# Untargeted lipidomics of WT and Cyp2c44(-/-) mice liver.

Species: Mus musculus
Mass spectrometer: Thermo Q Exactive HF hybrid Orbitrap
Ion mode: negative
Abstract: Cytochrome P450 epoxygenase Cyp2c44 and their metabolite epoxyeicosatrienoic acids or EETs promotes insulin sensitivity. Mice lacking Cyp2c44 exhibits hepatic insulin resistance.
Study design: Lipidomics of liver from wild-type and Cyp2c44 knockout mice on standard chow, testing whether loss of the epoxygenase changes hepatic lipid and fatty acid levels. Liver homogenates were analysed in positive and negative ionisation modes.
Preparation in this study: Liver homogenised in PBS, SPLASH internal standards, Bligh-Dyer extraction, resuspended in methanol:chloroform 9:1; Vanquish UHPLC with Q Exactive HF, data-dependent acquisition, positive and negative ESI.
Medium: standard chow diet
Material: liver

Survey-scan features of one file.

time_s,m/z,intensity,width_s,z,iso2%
236,597.401,1.2e5,9,-,-
236,583.348,1.1e5,20,-,-
238,317.213,6.9e5,16,-,-
238,602.302,6.2e5,7,1,37
238,552.310,5.9e5,7,1,-
238,450.263,4.8e5,7,1,-
238,878.556,4.4e5,7,1,-
238,612.062,3.0e5,6,-,-
238,609.575,1.6e5,6,-,-
238,277.181,1.4e5,7,-,-
238,629.320,1.4e5,9,-,-
238,1247.651,1.2e5,7,1,-
238,357.156,1.2e5,108,-,-
239,910.561,4.6e5,9,1,-
239,343.248,1.7e5,15,-,-
239,497.313,1.1e5,31,-,-
239,529.338,1.1e5,29,-,-
240,410.238,9.9e5,7,1,-
240,271.228,3.3e5,13,1,-
240,500.279,1.3e5,8,-,-
242,298.247,4.0e5,8,-,-
242,321.244,4.0e5,8,1,-
242,621.304,3.0e5,7,1,-
242,381.265,1.8e5,16,-,-
242,379.205,1.7e5,6,-,-
242,397.169,1.2e5,5,-,-
243,353.270,6.2e5,16,1,-
243,524.205,3.8e5,5,-,-
243,582.284,2.3e5,6,1,-
243,524.364,2.2e5,5,-,-
243,214.969,1.2e5,88,-,-
243,868.515,1.1e5,7,-,-
244,592.266,9.8e5,7,1,-
244,1574.849,4.9e5,5,1,-
244,1071.545,2.7e5,6,1,-
244,299.260,2.1e5,21,-,-
244,608.238,1.5e5,6,-,-
244,638.267,1.5e5,5,-,-
244,571.385,1.3e5,60,-,-
244,541.339,1.1e5,45,-,-
